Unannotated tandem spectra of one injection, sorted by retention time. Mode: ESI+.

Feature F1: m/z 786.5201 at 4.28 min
strong (>30%): 786.5156
medium (5-30%): 59.0615 184.0722
weak (<5%): 299.1978 327.1969 617.3103 645.4829 701.3996 768.4738 784.0473

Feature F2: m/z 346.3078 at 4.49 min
strong (>30%): 346.3084
medium (5-30%): 98.9849 252.9963 286.1688 329.0038 329.0904
weak (<5%): 104.9942 251.0008 263.9846 329.2338

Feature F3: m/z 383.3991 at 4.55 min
strong (>30%): 301.1407 383.4034
medium (5-30%): 81.0692 159.1141 175.1484 295.2592 302.1407 322.9884 338.3391 351.3271

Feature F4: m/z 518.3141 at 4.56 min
strong (>30%): 360.3234 518.3134
medium (5-30%): 180.9778 458.2915
weak (<5%): 159.0643 198.9887 361.1893 381.3076 417.1589 476.3105

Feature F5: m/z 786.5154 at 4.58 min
strong (>30%): 350.1721 786.5085
medium (5-30%): 184.0725 219.1740 568.3377
weak (<5%): 360.3274 449.3570 490.2332 768.4608

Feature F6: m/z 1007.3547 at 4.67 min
strong (>30%): 895.2346 1007.3597
medium (5-30%): 951.2985
weak (<5%): 479.0824 697.4096

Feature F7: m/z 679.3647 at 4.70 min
strong (>30%): 679.3647
medium (5-30%): 59.0628 621.3111
weak (<5%): 279.1132 335.1767 453.1219 509.1856 565.2492 677.1766

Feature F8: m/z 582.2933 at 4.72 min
strong (>30%): 509.1857 565.2484
medium (5-30%): 223.0510 279.1143 335.1774 453.1224
weak (<5%): 271.2052

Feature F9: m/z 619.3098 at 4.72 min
strong (>30%): 223.0517 241.0609 279.1140 335.1733 373.1808 509.1785 509.1955 565.2415
medium (5-30%): 119.0799 271.2038

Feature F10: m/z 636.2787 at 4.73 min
strong (>30%): 223.0528 224.0554 280.1187 434.1612 435.1593 454.1262 455.1324 510.1925 511.1947 623.3224

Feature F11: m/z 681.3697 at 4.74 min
strong (>30%): 509.1866 565.2495 621.3114
medium (5-30%): 215.1433 223.0520 271.2065 279.1154 335.1783 453.1243 681.3733

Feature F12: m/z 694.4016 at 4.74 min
strong (>30%): 694.4015
medium (5-30%): 74.0978 453.1244 509.1864 621.3104
weak (<5%): 223.0516 279.1151 335.1783 565.2503 622.3127

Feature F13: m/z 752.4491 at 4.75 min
strong (>30%): 132.1378 621.3073 752.4447
medium (5-30%): 433.1653 453.1264 509.1857 565.2373
weak (<5%): 184.0723 611.4873 735.2585

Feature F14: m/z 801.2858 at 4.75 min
strong (>30%): 643.2925 783.5724 801.2812
medium (5-30%): 184.0721
weak (<5%): 759.2824

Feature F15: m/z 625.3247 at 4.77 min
strong (>30%): 509.1858 565.2485 625.3229
medium (5-30%): 223.0512 279.1142 335.1772 453.1232
weak (<5%): 271.2051 513.1973 569.2604

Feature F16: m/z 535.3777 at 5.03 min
strong (>30%): 275.1280 535.3812
medium (5-30%): 217.0839 257.1168 273.1472 343.1909 409.2752 467.3163 475.3018 479.3155

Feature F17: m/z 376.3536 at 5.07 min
strong (>30%): 376.3544
medium (5-30%): 256.9648 256.9991 274.9748 317.0194
weak (<5%): 238.8740 292.9961 316.9019 341.3076 359.3126

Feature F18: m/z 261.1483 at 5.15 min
strong (>30%): 98.9743 140.0007 141.0018 158.9913 159.0325 201.0726
medium (5-30%): 99.9774 160.0359 177.0106 178.0505

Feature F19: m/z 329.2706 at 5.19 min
strong (>30%): 98.9844 184.0736 236.2370 264.2669
medium (5-30%): 91.0562 174.9912 176.9875 251.0091 252.9978 329.2726

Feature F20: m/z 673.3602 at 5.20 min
strong (>30%): 184.0741 655.5298
medium (5-30%): 264.2624

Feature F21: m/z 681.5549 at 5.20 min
strong (>30%): 622.4796 681.5529
medium (5-30%): 498.4869 621.3109
weak (<5%): 468.4750 474.4677 492.4776 509.1847 565.2474

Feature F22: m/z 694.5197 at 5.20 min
strong (>30%): 694.5180
medium (5-30%): 474.4697 492.4777 664.9819 665.4861
weak (<5%): 280.2623 448.7815 493.4844 498.4858 654.4189

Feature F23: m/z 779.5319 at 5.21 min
strong (>30%): 638.4517 697.5275 779.5337
medium (5-30%): 514.4622
weak (<5%): 104.1080 184.0738

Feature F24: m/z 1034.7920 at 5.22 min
strong (>30%): 697.5259 1034.7916
medium (5-30%): 514.4573 638.4500 639.4579 698.5278

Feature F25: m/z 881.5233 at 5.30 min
strong (>30%): 821.5100 881.5279
medium (5-30%): 304.0238 718.4080 762.4426 822.5033
weak (<5%): 586.3270 599.5074 621.4912 723.5466

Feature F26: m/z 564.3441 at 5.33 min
strong (>30%): 219.1744 346.1749 564.3425
medium (5-30%): 260.1648
weak (<5%): 203.1411

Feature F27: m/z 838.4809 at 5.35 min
strong (>30%): 838.4847
medium (5-30%): 184.0717 723.5411 779.6084 820.5983
weak (<5%): 625.5107 649.5200 720.5344 778.4943 778.5133

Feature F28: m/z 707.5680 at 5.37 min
strong (>30%): 707.5682
medium (5-30%): 524.5029 648.4952
weak (<5%): 494.4940 500.4841 518.4940

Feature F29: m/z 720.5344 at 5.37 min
strong (>30%): 720.5336
medium (5-30%): 500.4826 518.4915 690.9962
weak (<5%): 184.0722 501.4869 519.4946 621.3495 680.4327 691.4991

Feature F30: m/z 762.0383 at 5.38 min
strong (>30%): 723.5373 724.5416 732.0251 762.0339
medium (5-30%): 184.0727 444.2203 540.4718 664.4705 665.4739 702.4881

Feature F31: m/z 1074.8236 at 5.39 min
strong (>30%): 723.5413 724.5453 725.5480 1074.8228
medium (5-30%): 540.4756 664.4677 665.4700 726.5509
weak (<5%): 541.4787 666.4711

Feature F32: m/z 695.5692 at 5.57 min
strong (>30%): 636.4952 695.5685
medium (5-30%): 512.5010
weak (<5%): 482.4904 488.4844 506.4944

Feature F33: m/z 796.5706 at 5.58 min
strong (>30%): 613.4813 711.5436 737.4745
medium (5-30%): 146.9816 465.2387 591.5002 652.4697 793.9841
weak (<5%): 184.0733 528.4779

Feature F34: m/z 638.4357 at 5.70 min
strong (>30%): 621.3086
medium (5-30%): 88.1125 279.1139 509.1862 565.2466 638.4290
weak (<5%): 223.0524 271.2081 335.1762

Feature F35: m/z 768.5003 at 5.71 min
strong (>30%): 768.4955
medium (5-30%): 184.0725 709.4209
weak (<5%): 162.9547 585.4299 610.3240 708.5672 750.5421 765.9932 766.0311

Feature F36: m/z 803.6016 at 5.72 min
strong (>30%): 219.1739 220.1774 620.4740 744.4675 786.5319
medium (5-30%): 184.0724 221.1800 619.4716
weak (<5%): 598.4919 743.4645

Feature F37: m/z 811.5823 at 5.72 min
strong (>30%): 184.0727 626.5230 694.4478 753.5250
medium (5-30%): 219.1725 570.4601 620.4681 628.4976 726.5494 752.4905

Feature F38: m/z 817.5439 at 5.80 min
strong (>30%): 219.1736 817.5483
medium (5-30%): 179.1055 184.0729 744.4570
weak (<5%): 235.1692 688.3917 730.5416 780.5422 814.9387

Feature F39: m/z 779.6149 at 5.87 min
strong (>30%): 184.0721 596.4730 720.4641 779.6081
medium (5-30%): 574.4930
weak (<5%): 86.0988 146.9811 465.2375 573.4947 719.4672

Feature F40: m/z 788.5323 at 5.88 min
strong (>30%): 86.0976 184.0726 603.5363 647.5043 717.5920 788.5324
medium (5-30%): 185.0752 198.0876 781.5613 786.1205

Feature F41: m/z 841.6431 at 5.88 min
strong (>30%): 184.0729 841.6449
medium (5-30%): 770.5739
weak (<5%): 86.0970 198.0873 783.5628 806.5626

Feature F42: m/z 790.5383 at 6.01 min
strong (>30%): 790.5380
medium (5-30%): 369.3514 607.4700 731.4619
weak (<5%): 146.9809 184.0726 404.3880 585.4868 649.5104 782.5650

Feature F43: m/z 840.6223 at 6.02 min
strong (>30%): 782.5706
medium (5-30%): 184.0726

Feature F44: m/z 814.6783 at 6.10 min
strong (>30%): 814.6805
medium (5-30%): 86.0966 184.0727 621.4877 629.5457 673.5188 743.6086 745.4810 756.5532
weak (<5%): 804.5579

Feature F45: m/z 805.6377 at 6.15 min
strong (>30%): 184.0734
medium (5-30%): 622.4901 746.4829
weak (<5%): 803.9792

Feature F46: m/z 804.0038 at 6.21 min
strong (>30%): 184.0728 621.4848 745.4809
medium (5-30%): 124.9995 146.9816 185.0761 599.5029 802.0003
weak (<5%): 86.0979 784.5889

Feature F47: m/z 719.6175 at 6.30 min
strong (>30%): 184.0727
medium (5-30%): 185.0759 186.0774
weak (<5%): 701.5864

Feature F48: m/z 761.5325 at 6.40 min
strong (>30%): 184.0740 185.0769 186.0784
medium (5-30%): 187.0810
weak (<5%): 759.1247

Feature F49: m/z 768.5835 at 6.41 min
strong (>30%): 579.5356 768.5883
medium (5-30%): 184.0737 627.5275
weak (<5%): 599.5027 751.5500

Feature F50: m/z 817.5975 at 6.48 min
strong (>30%): 817.5944
medium (5-30%): 184.0733 632.5676 676.5389 759.5723
weak (<5%): 185.0770 624.5075 758.5728 784.6033 807.5688

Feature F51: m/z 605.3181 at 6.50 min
strong (>30%): 575.3054 605.3161
medium (5-30%): 117.0101
weak (<5%): 347.1754

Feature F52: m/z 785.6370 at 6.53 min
strong (>30%): 184.0729 185.0751
medium (5-30%): 125.0001 184.9574 783.0623
weak (<5%): 86.0980

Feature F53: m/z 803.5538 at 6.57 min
strong (>30%): 803.5590
medium (5-30%): 184.0732 478.3291 528.3441
weak (<5%): 502.3260 504.3476 529.3467 601.5201 625.5160 675.4355

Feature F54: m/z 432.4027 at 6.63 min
strong (>30%): 165.0903 166.0937
weak (<5%): 137.0953

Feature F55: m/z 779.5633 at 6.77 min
strong (>30%): 779.5593
medium (5-30%): 478.3288 504.3452 577.5200 596.5380 720.5294
weak (<5%): 505.3484 638.5466 651.4385 739.4560

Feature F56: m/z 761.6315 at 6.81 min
strong (>30%): 184.0725 185.0745
medium (5-30%): 124.9997 184.9565 759.1394
weak (<5%): 86.0975

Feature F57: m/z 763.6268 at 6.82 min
strong (>30%): 184.0731 185.0760 186.0775
medium (5-30%): 187.0800
weak (<5%): 761.1354

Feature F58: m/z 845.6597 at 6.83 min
strong (>30%): 845.6708
medium (5-30%): 86.0978 184.0726 774.5978
weak (<5%): 185.0756 758.5728 760.5870 762.5901 787.6072 834.5973

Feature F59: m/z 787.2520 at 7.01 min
strong (>30%): 184.0728 185.0749
medium (5-30%): 124.9999 785.0697
weak (<5%): 86.0975 184.9575

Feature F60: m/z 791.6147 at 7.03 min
strong (>30%): 791.6155
medium (5-30%): 184.0728 185.0758 186.0775 650.5206
weak (<5%): 164.0070 187.0804 606.5568 628.5350 748.4959

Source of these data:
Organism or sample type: Homo sapiens
Preparation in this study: Serum lipid extraction.
Sample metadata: method: LC-QTOF positive mode; clinical group: secondary progressive multiple sclerosis; material: serum
Title: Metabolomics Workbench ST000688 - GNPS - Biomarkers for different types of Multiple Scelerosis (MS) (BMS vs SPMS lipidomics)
